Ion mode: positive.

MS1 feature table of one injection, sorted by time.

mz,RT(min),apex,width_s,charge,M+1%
361.217,2.22,1.1e1,4,-,-
153.049,2.22,1.0e1,4,-,-
155.020,2.22,9.1e0,3,-,-
158.966,2.23,6.6e1,7,-,-
186.960,2.23,1.8e1,6,-,-
102.087,2.23,6.1e0,4,-,-
101.031,2.23,4.1e0,4,-,-
114.079,2.24,1.4e1,5,-,-
476.251,2.24,1.2e1,6,-,-
136.073,2.24,1.1e1,2,-,-
188.093,2.25,1.3e1,3,-,-
137.070,2.25,1.1e1,6,-,-
344.173,2.25,7.3e0,5,-,-
141.007,2.25,6.1e0,4,-,-
351.107,2.26,5.3e1,5,-,-
239.098,2.26,2.5e1,5,-,-
114.075,2.26,1.9e1,10,-,-
239.107,2.27,3.7e1,3,-,-
166.089,2.27,1.7e1,5,-,-
539.149,2.28,3.2e1,3,-,-
490.138,2.28,1.9e1,6,-,-
320.173,2.28,1.4e1,3,-,-
158.964,2.29,5.8e1,3,-,-
383.174,2.29,1.9e1,5,-,-
189.128,2.30,1.0e2,4,-,-
141.061,2.30,1.6e1,4,-,-
171.151,2.32,1.4e1,5,-,-
114.972,2.32,8.6e0,5,-,-
128.959,2.33,3.2e1,3,-,-
111.980,2.33,7.1e0,6,-,-
116.069,2.34,1.7e1,7,-,-
115.970,2.34,9.1e0,4,-,-
268.102,2.35,1.2e1,8,-,-
120.082,2.36,1.8e1,7,-,-
143.965,2.36,4.6e0,4,-,-
217.160,2.37,1.1e2,4,-,-
376.180,2.37,2.5e1,5,-,-
162.028,2.37,1.3e1,2,-,-
189.129,2.37,5.7e0,3,-,-
130.050,2.38,1.6e1,3,-,-
275.104,2.38,1.1e1,3,-,-
130.970,2.38,4.4e1,10,-,-
114.974,2.38,9.5e0,5,-,-
377.218,2.39,5.1e0,5,-,-
321.101,2.41,8.6e1,4,-,-
464.235,2.41,4.1e0,5,-,-
121.090,2.42,4.3e1,3,-,-
114.077,2.42,1.1e1,7,-,-
103.078,2.42,1.1e1,3,-,-
345.209,2.43,1.0e1,2,-,-
554.992,2.44,1.4e1,5,-,-
158.968,2.44,6.6e1,11,-,-
172.002,2.44,7.1e0,5,-,-
247.136,2.45,1.3e2,3,-,-
113.968,2.45,5.2e1,9,-,-
120.045,2.46,4.1e0,4,-,-
104.104,2.47,6.6e0,5,-,-
156.987,2.47,5.1e0,3,-,-
434.163,2.48,6.8e1,3,-,-
287.189,2.49,1.7e1,4,-,-
159.968,2.49,9.1e0,5,-,-
115.973,2.51,8.1e0,4,-,-
131.054,2.54,1.1e2,3,-,-
149.063,2.54,7.4e1,4,-,-
550.140,2.54,9.1e0,4,-,-
452.178,2.55,6.9e1,5,-,-
188.043,2.56,5.9e1,5,-,-
130.971,2.56,3.9e1,8,-,-
195.124,2.56,2.5e1,4,-,-
454.155,2.56,7.1e0,4,-,-
142.972,2.56,7.1e0,6,-,-
112.962,2.57,8.6e0,5,-,-
112.028,2.59,5.1e0,7,-,-
141.965,2.60,4.0e1,2,-,-
104.106,2.60,7.1e0,4,-,-
128.954,2.61,3.6e1,6,-,-
143.127,2.61,1.7e1,3,-,-
221.075,2.62,1.4e1,6,-,-
111.985,2.62,1.0e1,4,-,-
488.276,2.62,8.1e0,3,-,-
203.149,2.63,1.1e2,4,-,-
155.039,2.63,5.1e1,4,-,-
318.199,2.63,4.8e1,3,-,-
157.133,2.63,3.3e1,4,-,-
114.967,2.63,6.1e0,5,-,-
102.099,2.63,5.1e0,5,-,-
404.152,2.64,6.7e1,5,-,-
141.968,2.66,4.3e1,5,-,-
483.192,2.66,3.5e1,5,-,-
614.247,2.66,1.7e1,5,-,-
182.079,2.66,1.1e1,5,-,-
261.048,2.66,7.3e1,4,-,-
113.969,2.66,4.7e1,5,-,-
139.043,2.66,2.9e1,4,-,-
121.081,2.66,5.1e0,5,-,-
461.060,2.67,7.1e0,3,-,-
233.175,2.68,2.0e1,4,-,-
123.051,2.68,3.0e0,4,-,-
308.100,2.69,1.2e2,7,-,-
202.114,2.71,6.6e1,3,-,-
128.951,2.71,3.2e1,5,-,-
173.137,2.71,6.1e1,2,-,-
110.023,2.72,7.1e0,4,-,-
333.199,2.73,4.3e1,3,-,-
448.237,2.73,6.1e0,4,-,-
141.961,2.74,3.2e1,4,-,-
531.176,2.74,2.2e1,3,-,-
114.076,2.74,1.3e1,6,-,-
221.067,2.74,7.1e0,5,-,-
187.120,2.75,1.2e1,3,-,-
243.143,2.77,6.5e1,4,-,-
259.049,2.77,6.1e1,5,-,-
516.238,2.77,5.1e1,4,-,-
330.989,2.77,1.6e1,6,-,-
112.082,2.77,1.6e1,4,-,-
112.026,2.77,6.3e0,3,-,-
149.965,2.77,4.6e0,3,-,-
116.071,2.77,1.3e1,3,-,-
111.977,2.77,8.1e0,4,-,-
308.094,2.78,9.3e1,6,-,-
158.969,2.78,7.3e1,19,-,-
546.264,2.78,1.5e1,3,-,-
120.080,2.79,1.8e1,5,-,-
117.943,2.79,9.1e0,4,-,-
157.029,2.79,7.7e0,6,-,-
113.967,2.80,5.6e1,9,-,-
128.955,2.82,4.6e1,8,-,-
104.106,2.82,5.1e0,5,-,-
132.107,2.84,6.0e1,3,-,-
137.056,2.84,7.9e0,4,-,-
189.133,2.85,7.6e1,3,-,-
318.201,2.85,9.2e0,3,-,-
130.039,2.86,6.6e0,4,-,-
158.966,2.88,6.4e1,5,-,-
409.197,2.88,1.9e1,3,-,-
363.172,2.89,7.4e1,4,-,-
247.132,2.90,4.3e1,4,-,-
107.078,2.90,7.1e0,5,-,-
365.156,2.90,5.7e0,4,-,-
470.141,2.92,2.7e1,3,-,-
149.033,2.92,5.1e0,4,-,-
335.119,2.93,9.7e1,4,-,-
135.105,2.93,8.8e1,4,-,-
154.974,2.93,1.0e1,5,-,-
117.086,2.93,9.1e0,3,-,-
439.227,2.93,1.1e1,5,-,-
337.112,2.95,6.1e0,3,-,-
159.967,2.95,6.1e0,4,-,-
113.970,2.96,5.2e1,14,-,-
112.008,2.96,7.1e0,7,-,-
137.065,2.96,6.1e0,3,-,-
229.157,2.98,5.0e1,5,-,-
235.096,2.98,1.4e1,4,-,-
111.021,2.98,2.5e1,13,-,-
510.228,3.00,6.7e0,3,-,-
186.964,3.02,3.5e1,3,-,-
128.956,3.03,4.5e1,12,-,-
112.021,3.03,1.0e1,5,-,-
157.044,3.03,5.1e0,4,-,-
132.104,3.04,7.4e0,5,-,-
102.094,3.05,5.2e0,5,-,-
128.960,3.06,4.1e1,6,-,-
116.074,3.08,2.4e1,9,-,-
151.037,3.08,1.6e1,3,-,-
114.067,3.09,9.1e0,8,-,-
111.988,3.11,1.2e1,6,-,-
114.967,3.11,7.8e0,5,-,-
111.022,3.14,2.1e1,4,-,-
130.967,3.15,4.0e1,5,-,-
886.238,3.15,3.0e1,5,-,-
229.160,3.15,1.0e2,5,-,-
701.197,3.15,1.4e1,4,-,-
110.020,3.16,6.1e0,4,-,-
223.109,3.17,4.1e1,4,-,-
375.250,3.17,9.1e0,4,-,-
146.065,3.18,6.0e1,3,-,-
192.071,3.19,2.8e1,4,-,-
593.207,3.20,1.3e2,3,-,-
207.074,3.21,1.1e2,3,-,-
231.068,3.21,7.0e1,4,-,-
166.089,3.21,1.8e1,7,-,-
388.131,3.21,8.1e0,5,-,-
353.089,3.22,1.2e2,3,1,25
140.055,3.22,4.9e1,3,-,-
356.065,3.22,1.1e1,6,-,-
408.171,3.22,1.0e1,4,-,-
600.168,3.23,9.1e0,5,-,-
379.095,3.23,6.2e0,4,-,-
562.247,3.25,1.1e2,3,-,-
115.076,3.26,2.1e1,3,-,-
113.967,3.26,5.0e1,14,-,-
502.297,3.27,1.4e1,2,-,-
167.078,3.27,1.3e1,4,-,-
102.095,3.29,8.1e0,5,-,-
284.197,3.31,9.1e0,3,-,-
171.071,3.31,7.8e1,3,-,-
509.230,3.31,6.1e0,6,-,-
128.954,3.33,4.1e1,3,-,-
227.169,3.35,5.8e1,2,1,16
728.203,3.35,1.3e1,3,-,-
